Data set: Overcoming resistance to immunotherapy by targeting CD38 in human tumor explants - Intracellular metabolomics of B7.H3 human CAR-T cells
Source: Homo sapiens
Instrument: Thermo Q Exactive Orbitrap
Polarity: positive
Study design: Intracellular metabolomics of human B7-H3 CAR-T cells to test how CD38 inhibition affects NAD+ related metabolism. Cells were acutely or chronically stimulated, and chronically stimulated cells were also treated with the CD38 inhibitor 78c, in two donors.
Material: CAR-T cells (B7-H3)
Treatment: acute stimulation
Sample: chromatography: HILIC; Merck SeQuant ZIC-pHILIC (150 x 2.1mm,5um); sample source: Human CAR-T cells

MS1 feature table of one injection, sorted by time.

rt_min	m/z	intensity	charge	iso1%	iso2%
14.13	130.159	2.0e6	-	-	-
14.13	175.059	5.8e5	-	-	-
14.15	175.127	2.1e6	-	-	-
14.15	219.083	7.4e5	-	-	-
14.15	185.136	7.3e5	-	-	-
14.15	207.109	5.3e5	-	-	-
14.15	253.096	4.4e5	-	-	-
14.15	175.144	3.5e5	-	-	-
14.15	175.134	3.3e5	-	-	-
14.15	229.091	2.8e5	-	-	-
14.17	185.134	5.5e5	-	-	-
14.17	185.119	5.5e5	-	-	-
14.17	175.095	3.4e5	-	-	-
14.17	175.147	2.9e5	-	-	-
14.19	122.085	5.8e5	-	-	-
14.19	175.182	4.3e5	-	-	-
14.19	175.092	3.4e5	-	-	-
14.21	659.825	3.2e5	-	-	-
14.21	175.102	2.9e5	-	-	-
14.23	185.120	6.5e5	-	-	-
14.25	112.087	1.2e6	-	-	-
14.25	120.095	3.5e5	-	-	-
14.27	709.793	3.4e5	-	-	-
14.39	112.087	1.2e6	-	-	-
14.41	101.071	1.6e6	-	-	-
14.41	229.130	4.3e5	-	-	-
14.45	714.477	2.6e5	-	-	-
14.49	304.900	2.7e5	-	-	-
14.51	189.135	1.9e6	1	9	-
14.51	202.119	1.7e6	-	-	-
14.60	156.077	8.1e5	-	-	-
14.70	235.093	1.4e6	-	-	-
14.86	236.124	2.8e5	-	-	-
14.90	166.071	5.9e5	-	-	-
14.98	147.077	1.2e6	1	7	-
14.98	129.066	5.3e5	-	-	-
14.98	176.103	2.6e5	-	-	-
15.04	221.113	7.7e5	-	-	-
15.04	203.103	6.3e5	1	10	-
15.04	120.066	3.5e5	-	-	-
